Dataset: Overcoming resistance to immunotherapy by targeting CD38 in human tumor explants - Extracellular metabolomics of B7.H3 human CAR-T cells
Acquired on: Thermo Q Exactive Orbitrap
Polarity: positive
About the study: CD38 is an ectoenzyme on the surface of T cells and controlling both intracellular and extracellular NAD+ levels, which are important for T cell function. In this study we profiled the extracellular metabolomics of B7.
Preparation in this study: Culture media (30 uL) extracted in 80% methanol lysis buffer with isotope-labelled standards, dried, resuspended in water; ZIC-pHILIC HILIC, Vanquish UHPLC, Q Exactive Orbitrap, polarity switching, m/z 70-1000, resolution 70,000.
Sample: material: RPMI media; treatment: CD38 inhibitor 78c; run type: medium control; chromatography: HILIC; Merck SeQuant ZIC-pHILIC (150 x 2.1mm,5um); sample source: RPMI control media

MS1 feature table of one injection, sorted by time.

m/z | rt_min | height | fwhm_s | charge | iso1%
152.022 | 4.64 | 4.4e5 | 14 | - | -
441.198 | 4.66 | 5.4e5 | 14 | - | -
129.105 | 4.68 | 2.6e6 | 5 | - | -
339.141 | 4.68 | 1.9e6 | 11 | - | -
227.137 | 4.68 | 4.6e5 | 7 | - | -
438.181 | 4.68 | 4.0e5 | 9 | - | -
114.099 | 4.70 | 2.9e6 | 16 | - | -
402.114 | 4.70 | 2.4e6 | 17 | 1 | 21
199.085 | 4.70 | 1.4e6 | 40 | - | -
359.158 | 4.70 | 9.1e5 | 11 | - | -
198.097 | 4.70 | 8.8e5 | 6 | - | -
278.087 | 4.71 | 1.7e6 | 17 | - | -
222.080 | 4.71 | 4.9e5 | 26 | - | -
172.080 | 4.71 | 3.7e5 | 6 | - | -
241.155 | 4.73 | 3.2e6 | 22 | - | -
198.078 | 4.73 | 9.8e5 | 39 | - | -
350.121 | 4.73 | 5.8e5 | 29 | - | -
322.176 | 4.73 | 4.6e5 | 29 | - | -
112.087 | 4.75 | 2.0e6 | 5 | - | -
353.098 | 4.75 | 1.5e6 | 7 | - | -
120.075 | 4.75 | 1.2e6 | 14 | - | -
170.092 | 4.75 | 1.1e6 | 15 | - | -
237.087 | 4.75 | 9.6e5 | 16 | - | -
508.186 | 4.75 | 8.1e5 | 10 | - | -
127.087 | 4.75 | 5.8e5 | 6 | - | -
226.082 | 4.77 | 2.0e6 | 17 | - | -
120.076 | 4.79 | 2.8e6 | 5 | - | -
311.037 | 4.79 | 6.8e5 | 14 | - | -
253.131 | 4.79 | 5.2e5 | 22 | - | -
393.069 | 4.79 | 4.9e5 | 8 | - | -
353.093 | 4.81 | 2.3e6 | 11 | - | -
597.205 | 4.81 | 1.9e6 | 17 | 1 | 27
518.196 | 4.81 | 1.1e6 | 18 | - | -
217.064 | 4.81 | 9.3e5 | 25 | - | -
166.108 | 4.81 | 6.6e5 | 15 | - | -
420.201 | 4.81 | 5.2e5 | 20 | - | -
120.095 | 4.81 | 5.1e5 | 10 | - | -
120.070 | 4.81 | 4.5e5 | 17 | - | -
166.077 | 4.83 | 2.8e6 | 15 | - | -
356.115 | 4.83 | 2.6e6 | 55 | 1 | 15
114.037 | 4.83 | 2.6e6 | 18 | - | -
250.092 | 4.83 | 2.6e6 | 24 | - | -
353.139 | 4.83 | 2.5e6 | 29 | - | -
166.098 | 4.83 | 1.5e6 | 17 | - | -
210.050 | 4.83 | 1.4e6 | 21 | - | -
120.088 | 4.83 | 1.1e6 | 16 | - | -
119.073 | 4.83 | 1.1e6 | 16 | - | -
298.114 | 4.83 | 8.2e5 | 11 | - | -
152.108 | 4.83 | 7.7e5 | 16 | - | -
166.063 | 4.83 | 6.9e5 | 11 | - | -
347.083 | 4.83 | 6.3e5 | 31 | - | -
233.095 | 4.83 | 6.3e5 | 13 | - | -
705.225 | 4.85 | 3.1e6 | 22 | 1 | 41
325.154 | 4.85 | 2.1e6 | 20 | - | -
120.066 | 4.85 | 1.5e6 | 7 | - | -
166.146 | 4.85 | 1.2e6 | 9 | - | -
263.121 | 4.85 | 1.1e6 | 26 | - | -
120.117 | 4.85 | 9.6e5 | 10 | - | -
166.103 | 4.85 | 9.4e5 | 6 | - | -
120.090 | 4.85 | 8.1e5 | 5 | - | -
551.200 | 4.85 | 8.1e5 | 14 | - | -
329.093 | 4.85 | 6.9e5 | 24 | - | -
352.938 | 4.85 | 6.8e5 | 17 | - | -
340.114 | 4.85 | 6.6e5 | 29 | - | -
88.278 | 4.85 | 6.0e5 | 29 | - | -
464.161 | 4.85 | 5.7e5 | 9 | - | -
326.125 | 4.85 | 4.0e5 | 10 | - | -
91.054 | 4.87 | 2.4e6 | 10 | - | -
77.038 | 4.87 | 1.4e6 | 14 | - | -
148.076 | 4.87 | 9.7e5 | 18 | - | -
124.085 | 4.87 | 8.8e5 | 15 | - | -
79.054 | 4.87 | 6.7e5 | 16 | - | -
220.112 | 4.87 | 6.0e5 | 10 | - | -
91.736 | 4.87 | 4.7e5 | 18 | - | -
93.070 | 4.87 | 3.9e5 | 16 | - | -
167.084 | 4.89 | 3.4e6 | 16 | - | -
331.108 | 4.89 | 2.9e6 | 34 | - | -
207.113 | 4.89 | 2.2e6 | 17 | - | -
154.098 | 4.89 | 1.7e6 | 17 | - | -
404.217 | 4.89 | 9.9e5 | 21 | - | -
247.092 | 4.89 | 9.3e5 | 36 | - | -
158.090 | 4.89 | 7.5e5 | 20 | - | -
174.113 | 4.89 | 6.7e5 | 21 | - | -
139.070 | 4.89 | 4.3e5 | 32 | - | -
242.158 | 4.89 | 4.0e5 | 26 | - | -
220.043 | 4.89 | 3.5e5 | 11 | - | -
550.198 | 4.91 | 2.9e6 | 16 | - | -
311.122 | 4.91 | 2.5e6 | 24 | - | -
230.114 | 4.91 | 2.5e6 | 21 | - | -
560.206 | 4.91 | 1.9e6 | 17 | 1 | 25
128.053 | 4.91 | 1.9e6 | 23 | - | -
174.058 | 4.91 | 1.8e6 | 25 | - | -
411.178 | 4.91 | 9.5e5 | 17 | - | -
140.079 | 4.91 | 8.5e5 | 15 | - | -
189.124 | 4.91 | 8.5e5 | 49 | - | -
102.046 | 4.91 | 7.4e5 | 16 | - | -
392.182 | 4.91 | 5.1e5 | 8 | - | -
120.087 | 4.92 | 1.9e6 | 21 | - | -
200.092 | 4.92 | 1.3e6 | 43 | - | -
411.124 | 4.92 | 6.3e5 | 25 | - | -
396.130 | 4.92 | 6.3e5 | 20 | - | -
267.077 | 4.92 | 5.7e5 | 41 | - | -
166.143 | 4.94 | 1.8e6 | 15 | - | -
120.115 | 4.94 | 1.5e6 | 15 | - | -
161.046 | 4.94 | 1.0e6 | 23 | - | -
191.090 | 4.94 | 6.9e5 | 18 | - | -
687.214 | 4.94 | 4.8e5 | 23 | - | -
481.211 | 4.94 | 3.5e5 | 10 | - | -
120.066 | 4.96 | 2.2e6 | 9 | - | -
120.047 | 4.96 | 6.8e5 | 10 | - | -
166.064 | 4.96 | 6.5e5 | 9 | - | -
166.110 | 4.96 | 6.2e5 | 13 | - | -
162.039 | 4.96 | 5.8e5 | 29 | - | -
120.096 | 4.96 | 5.7e5 | 13 | - | -
155.045 | 4.96 | 5.6e5 | 34 | - | -
120.092 | 4.96 | 4.8e5 | 17 | - | -
353.291 | 4.96 | 4.8e5 | 23 | - | -
166.061 | 4.96 | 4.7e5 | 14 | - | -
347.136 | 4.98 | 8.5e5 | 18 | - | -
417.109 | 4.98 | 5.5e5 | 9 | - | -
393.069 | 4.98 | 4.4e5 | 22 | - | -
169.084 | 4.98 | 4.3e5 | 15 | - | -
256.101 | 4.98 | 4.2e5 | 24 | - | -
395.127 | 5.00 | 2.1e6 | 32 | - | -
268.133 | 5.00 | 1.0e6 | 16 | - | -
392.076 | 5.00 | 9.2e5 | 9 | - | -
105.070 | 5.00 | 6.1e5 | 22 | - | -
169.096 | 5.00 | 4.4e5 | 17 | - | -
347.103 | 5.00 | 4.2e5 | 28 | - | -
158.093 | 5.02 | 5.9e5 | 37 | - | -
177.102 | 5.02 | 5.9e5 | 32 | - | -
275.087 | 5.02 | 4.3e5 | 8 | - | -
166.031 | 5.04 | 8.8e5 | 11 | - | -
261.108 | 5.04 | 5.4e5 | 23 | - | -
298.103 | 5.04 | 3.5e5 | 14 | - | -
213.099 | 5.06 | 1.6e6 | 30 | - | -
290.087 | 5.06 | 9.3e5 | 37 | - | -
229.082 | 5.06 | 7.2e5 | 18 | - | -
128.107 | 5.06 | 6.0e5 | 44 | - | -
123.040 | 5.06 | 4.9e5 | 30 | - | -
352.942 | 5.06 | 4.4e5 | 11 | - | -
171.149 | 5.06 | 3.7e5 | 25 | - | -
157.061 | 5.08 | 3.5e6 | 32 | - | -
173.045 | 5.08 | 2.6e6 | 18 | - | -
325.121 | 5.08 | 1.5e6 | 33 | 1 | 24
129.066 | 5.08 | 1.5e6 | 20 | - | -
294.172 | 5.08 | 8.6e5 | 22 | - | -
199.071 | 5.08 | 8.5e5 | 15 | - | -
252.034 | 5.08 | 7.3e5 | 29 | - | -
113.071 | 5.08 | 6.3e5 | 28 | - | -
332.112 | 5.08 | 5.6e5 | 36 | - | -
234.149 | 5.08 | 5.5e5 | 33 | - | -
257.094 | 5.08 | 4.4e5 | 17 | - | -
291.082 | 5.08 | 4.2e5 | 9 | - | -
200.103 | 5.08 | 3.7e5 | 14 | - | -
193.134 | 5.08 | 3.4e5 | 22 | - | -
176.071 | 5.08 | 3.3e5 | 15 | - | -
155.034 | 5.12 | 2.0e6 | 20 | - | -
144.066 | 5.12 | 1.5e6 | 22 | - | -
138.055 | 5.12 | 6.8e5 | 20 | - | -
273.108 | 5.12 | 5.7e5 | 25 | - | -
213.104 | 5.12 | 5.1e5 | 10 | - | -
259.137 | 5.12 | 4.2e5 | 21 | - | -
240.142 | 5.12 | 3.9e5 | 20 | - | -
186.076 | 5.14 | 2.5e6 | 21 | - | -
245.113 | 5.14 | 2.0e6 | 39 | - | -
160.060 | 5.14 | 1.2e6 | 17 | - | -
144.982 | 5.14 | 1.1e6 | 37 | - | -
242.113 | 5.14 | 1.1e6 | 22 | - | -
214.091 | 5.14 | 1.0e6 | 36 | - | -
278.149 | 5.14 | 8.7e5 | 26 | - | -
398.128 | 5.14 | 8.4e5 | 33 | - | -
130.050 | 5.14 | 5.2e5 | 25 | - | -
168.113 | 5.14 | 4.7e5 | 24 | - | -
162.076 | 5.14 | 4.6e5 | 30 | - | -
283.122 | 5.14 | 4.3e5 | 29 | - | -
155.107 | 5.14 | 4.1e5 | 23 | - | -
169.061 | 5.14 | 4.0e5 | 16 | - | -
395.092 | 5.14 | 3.3e5 | 13 | - | -
615.229 | 5.14 | 3.3e5 | 15 | - | -
158.064 | 5.14 | 3.2e5 | 15 | - | -
132.102 | 5.15 | 3.4e6 | 9 | - | -
149.064 | 5.15 | 1.1e6 | 23 | - | -
114.055 | 5.15 | 1.1e6 | 18 | - | -
137.038 | 5.15 | 5.5e5 | 16 | - | -
184.061 | 5.15 | 5.0e5 | 28 | - | -
172.061 | 5.15 | 5.0e5 | 9 | - | -
112.112 | 5.15 | 4.5e5 | 16 | - | -
287.141 | 5.15 | 4.3e5 | 10 | - | -
232.095 | 5.15 | 3.7e5 | 16 | - | -
347.145 | 5.15 | 3.7e5 | 20 | - | -
244.082 | 5.15 | 3.6e5 | 15 | - | -
201.124 | 5.17 | 1.5e6 | 17 | 1 | 18
123.055 | 5.17 | 1.2e6 | 21 | - | -
189.073 | 5.17 | 9.0e5 | 13 | - | -
195.077 | 5.17 | 8.6e5 | 18 | - | -
122.071 | 5.17 | 8.0e5 | 8 | - | -
142.069 | 5.17 | 6.1e5 | 13 | - | -
218.102 | 5.17 | 4.6e5 | 23 | - | -
254.113 | 5.17 | 4.6e5 | 10 | - | -
291.640 | 5.17 | 4.3e5 | 24 | - | -
292.139 | 5.17 | 4.3e5 | 26 | - | -
170.092 | 5.17 | 3.9e5 | 25 | - | -
74.060 | 5.17 | 3.9e5 | 32 | - | -
213.124 | 5.17 | 3.7e5 | 23 | - | -
231.149 | 5.17 | 3.7e5 | 25 | - | -
189.087 | 5.17 | 3.3e5 | 20 | - | -
204.087 | 5.19 | 3.2e6 | 21 | 1 | 17
139.098 | 5.19 | 1.4e6 | 16 | - | -
248.149 | 5.19 | 1.0e6 | 29 | - | -
510.226 | 5.19 | 1.0e6 | 16 | - | -
312.152 | 5.19 | 7.5e5 | 12 | - | -
73.076 | 5.19 | 5.9e5 | 13 | - | -
192.102 | 5.19 | 5.2e5 | 14 | - | -
151.087 | 5.19 | 4.9e5 | 15 | - | -
335.071 | 5.19 | 4.8e5 | 23 | - | -
240.098 | 5.19 | 4.6e5 | 28 | - | -
210.113 | 5.19 | 4.2e5 | 16 | - | -
220.082 | 5.19 | 4.2e5 | 29 | - | -
202.095 | 5.19 | 3.8e5 | 13 | - | -
249.108 | 5.19 | 3.5e5 | 17 | - | -
226.119 | 5.19 | 3.3e5 | 14 | - | -
280.139 | 5.19 | 3.2e5 | 45 | - | -
255.097 | 5.21 | 3.5e6 | 48 | - | -
258.134 | 5.21 | 2.7e6 | 33 | - | -
123.081 | 5.21 | 1.5e6 | 13 | - | -
273.119 | 5.21 | 1.1e6 | 14 | - | -
88.076 | 5.21 | 8.4e5 | 26 | - | -
153.066 | 5.21 | 6.7e5 | 45 | - | -
146.980 | 5.21 | 6.0e5 | 25 | - | -
248.094 | 5.21 | 4.6e5 | 9 | - | -
127.087 | 5.21 | 4.5e5 | 14 | - | -
283.140 | 5.21 | 4.2e5 | 32 | - | -
109.101 | 5.21 | 4.0e5 | 25 | - | -
168.064 | 5.21 | 3.8e5 | 22 | - | -
393.192 | 5.21 | 3.5e5 | 9 | - | -
217.155 | 5.21 | 3.3e5 | 13 | - | -
228.098 | 5.23 | 3.1e6 | 13 | 1 | 11
201.087 | 5.23 | 2.5e6 | 17 | - | -
295.066 | 5.23 | 2.1e6 | 13 | 1 | 11
125.071 | 5.23 | 1.7e6 | 22 | - | -
128.071 | 5.23 | 1.6e6 | 41 | - | -
102.055 | 5.23 | 1.5e6 | 17 | - | -
394.188 | 5.23 | 1.5e6 | 12 | 1 | 21
314.088 | 5.23 | 1.4e6 | 8 | - | -
273.084 | 5.23 | 1.1e6 | 8 | - | -
240.109 | 5.23 | 1.1e6 | 9 | - | -
156.066 | 5.23 | 7.7e5 | 25 | - | -
176.092 | 5.23 | 6.9e5 | 20 | - | -
119.035 | 5.23 | 6.4e5 | 17 | - | -
126.055 | 5.23 | 6.1e5 | 30 | - | -
127.050 | 5.23 | 5.9e5 | 25 | - | -
172.097 | 5.23 | 5.0e5 | 35 | - | -
331.130 | 5.23 | 4.5e5 | 10 | - | -
282.118 | 5.23 | 4.5e5 | 12 | - | -
128.954 | 5.23 | 4.2e5 | 29 | - | -
243.097 | 5.23 | 3.9e5 | 28 | - | -
234.097 | 5.23 | 3.8e5 | 16 | - | -
174.076 | 5.23 | 3.7e5 | 21 | - | -
310.147 | 5.23 | 3.5e5 | 5 | - | -
222.124 | 5.23 | 3.2e5 | 17 | - | -
230.139 | 5.25 | 2.4e6 | 25 | - | -
172.133 | 5.25 | 2.1e6 | 26 | - | -
167.082 | 5.25 | 1.4e6 | 15 | - | -
124.063 | 5.25 | 1.3e6 | 15 | - | -
203.103 | 5.25 | 1.3e6 | 18 | - | -
228.196 | 5.25 | 1.3e6 | 25 | - | -
364.136 | 5.25 | 1.2e6 | 12 | 1 | 17
313.092 | 5.25 | 7.4e5 | 7 | - | -
194.118 | 5.25 | 6.6e5 | 23 | - | -
168.138 | 5.25 | 6.3e5 | 15 | - | -
110.035 | 5.25 | 6.3e5 | 15 | - | -
172.116 | 5.25 | 5.6e5 | 63 | - | -
308.116 | 5.25 | 5.3e5 | 26 | - | -
211.071 | 5.25 | 4.7e5 | 13 | - | -
511.137 | 5.25 | 4.7e5 | 14 | - | -
178.123 | 5.25 | 4.6e5 | 22 | - | -
207.124 | 5.25 | 4.6e5 | 22 | - | -
110.071 | 5.25 | 4.2e5 | 21 | - | -
196.072 | 5.25 | 4.1e5 | 8 | - | -
455.189 | 5.25 | 4.1e5 | 7 | - | -
286.140 | 5.25 | 3.9e5 | 17 | - | -
130.159 | 5.27 | 2.7e6 | 30 | - | -
273.125 | 5.27 | 2.0e6 | 9 | 1 | 9
142.050 | 5.27 | 1.9e6 | 15 | - | -
262.165 | 5.27 | 1.2e6 | 23 | - | -
178.072 | 5.27 | 6.5e5 | 10 | - | -
272.129 | 5.27 | 5.4e5 | 8 | - | -
200.055 | 5.27 | 5.4e5 | 20 | - | -
168.066 | 5.27 | 5.2e5 | 16 | - | -
284.124 | 5.27 | 4.7e5 | 6 | - | -
149.071 | 5.27 | 4.7e5 | 26 | - | -
152.047 | 5.27 | 4.6e5 | 18 | - | -
210.088 | 5.27 | 3.4e5 | 21 | - | -
174.089 | 5.29 | 1.0e6 | 17 | - | -
124.039 | 5.29 | 7.5e5 | 13 | - | -
109.076 | 5.29 | 7.2e5 | 14 | - | -
89.071 | 5.29 | 5.1e5 | 16 | - | -
134.081 | 5.29 | 4.5e5 | 14 | - | -
183.069 | 5.29 | 3.9e5 | 13 | - | -
185.056 | 5.31 | 7.0e5 | 10 | - | -
266.104 | 5.31 | 3.2e5 | 6 | - | -
175.002 | 5.33 | 1.7e6 | 20 | - | -
173.098 | 5.33 | 6.6e5 | 8 | - | -
137.004 | 5.33 | 5.4e5 | 14 | - | -
279.159 | 5.33 | 3.5e5 | 22 | - | -
509.218 | 5.35 | 1.9e6 | 53 | - | -
148.097 | 5.35 | 1.3e6 | 18 | - | -
450.178 | 5.35 | 5.1e5 | 15 | - | -
108.068 | 5.35 | 4.6e5 | 17 | - | -
101.071 | 5.35 | 3.8e5 | 17 | - | -
208.064 | 5.35 | 3.3e5 | 15 | - | -
132.142 | 5.37 | 1.4e6 | 5 | - | -
345.130 | 5.38 | 3.4e5 | 12 | - | -
128.082 | 5.40 | 5.3e5 | 38 | - | -
98.071 | 5.40 | 5.3e5 | 26 | - | -
415.098 | 5.40 | 4.0e5 | 36 | - | -
132.094 | 5.42 | 3.1e6 | 17 | - | -
192.066 | 5.42 | 2.4e6 | 18 | 1 | 18
291.170 | 5.42 | 9.4e5 | 28 | - | -
241.082 | 5.42 | 6.1e5 | 37 | - | -
527.226 | 5.42 | 4.2e5 | 7 | - | -
275.157 | 5.42 | 3.7e5 | 11 | - | -
269.137 | 5.42 | 3.6e5 | 14 | - | -
452.177 | 5.42 | 3.4e5 | 17 | - | -
86.076 | 5.44 | 6.2e5 | 10 | - | -
436.162 | 5.44 | 4.4e5 | 10 | - | -
343.064 | 5.44 | 4.2e5 | 20 | - | -
329.115 | 5.44 | 4.1e5 | 14 | - | -
317.140 | 5.44 | 4.1e5 | 15 | - | -
144.102 | 5.46 | 2.6e6 | 21 | - | -
132.119 | 5.46 | 1.2e6 | 6 | - | -
319.116 | 5.46 | 5.7e5 | 13 | - | -
86.105 | 5.46 | 3.4e5 | 17 | - | -
132.096 | 5.48 | 3.5e6 | 17 | - | -
307.111 | 5.48 | 2.4e6 | 5 | - | -
111.055 | 5.48 | 1.3e6 | 33 | - | -
112.087 | 5.48 | 1.3e6 | 5 | - | -
126.066 | 5.48 | 1.0e6 | 33 | - | -
146.060 | 5.48 | 6.2e5 | 20 | - | -
170.092 | 5.48 | 4.7e5 | 13 | - | -
187.144 | 5.48 | 4.6e5 | 13 | - | -
417.109 | 5.48 | 4.2e5 | 32 | - | -
120.044 | 5.48 | 4.1e5 | 20 | - | -
142.086 | 5.48 | 3.5e5 | 32 | - | -
73.076 | 5.48 | 3.2e5 | 23 | - | -
316.137 | 5.50 | 2.4e6 | 43 | - | -
245.150 | 5.50 | 2.0e6 | 21 | - | -
136.076 | 5.50 | 1.5e6 | 63 | - | -
258.108 | 5.50 | 5.9e5 | 21 | - | -
256.093 | 5.50 | 4.1e5 | 11 | - | -
75.031 | 5.50 | 3.5e5 | 20 | - | -
217.097 | 5.52 | 8.2e5 | 22 | - | -
420.150 | 5.52 | 7.1e5 | 38 | - | -
419.219 | 5.52 | 3.9e5 | 14 | - | -
102.066 | 5.54 | 8.8e5 | 11 | - | -
152.047 | 5.54 | 4.2e5 | 14 | - | -
234.097 | 5.54 | 3.5e5 | 18 | - | -
231.074 | 5.54 | 3.3e5 | 14 | - | -
269.124 | 5.56 | 5.1e5 | 26 | - | -
371.237 | 5.56 | 4.5e5 | 37 | - | -
416.261 | 5.56 | 4.1e5 | 21 | - | -
132.061 | 5.58 | 2.7e6 | 15 | - | -
138.116 | 5.58 | 1.3e6 | 23 | - | -
175.119 | 5.58 | 8.5e5 | 34 | - | -
687.215 | 5.58 | 5.8e5 | 22 | - | -
159.076 | 5.58 | 4.6e5 | 18 | - | -
94.065 | 5.58 | 3.6e5 | 13 | - | -
246.153 | 5.58 | 3.3e5 | 8 | - | -
76.076 | 5.60 | 2.6e6 | 6 | - | -
270.145 | 5.60 | 4.3e5 | 22 | - | -
178.123 | 5.60 | 3.7e5 | 23 | - | -
289.118 | 5.61 | 3.4e5 | 8 | - | -
313.152 | 5.61 | 3.4e5 | 7 | - | -
221.092 | 5.63 | 2.3e6 | 22 | - | -
227.086 | 5.63 | 5.2e5 | 15 | - | -
174.132 | 5.65 | 4.2e5 | 26 | - | -
228.098 | 5.65 | 4.0e5 | 5 | - | -
148.097 | 5.67 | 1.3e6 | 5 | - | -
151.144 | 5.67 | 6.4e5 | 10 | - | -
244.154 | 5.67 | 5.7e5 | 15 | - | -
142.086 | 5.67 | 5.0e5 | 15 | - | -
152.082 | 5.67 | 4.8e5 | 10 | - | -
140.082 | 5.67 | 4.3e5 | 9 | - | -
164.092 | 5.67 | 4.3e5 | 22 | - | -
213.124 | 5.67 | 4.1e5 | 11 | - | -
187.225 | 5.67 | 3.9e5 | 16 | - | -
156.102 | 5.67 | 3.4e5 | 9 | - | -
200.092 | 5.67 | 3.3e5 | 17 | - | -
320.134 | 5.69 | 1.1e6 | 22 | - | -
156.077 | 5.69 | 9.7e5 | 99 | - | -
128.107 | 5.69 | 4.7e5 | 26 | - | -
170.118 | 5.69 | 4.0e5 | 15 | - | -
256.093 | 5.69 | 3.8e5 | 11 | - | -
207.124 | 5.69 | 3.8e5 | 11 | - | -
281.134 | 5.69 | 3.7e5 | 13 | - | -
102.091 | 5.69 | 3.4e5 | 15 | - | -
246.097 | 5.69 | 3.2e5 | 13 | - | -
249.108 | 5.71 | 6.2e5 | 26 | - | -
130.050 | 5.71 | 5.2e5 | 28 | - | -
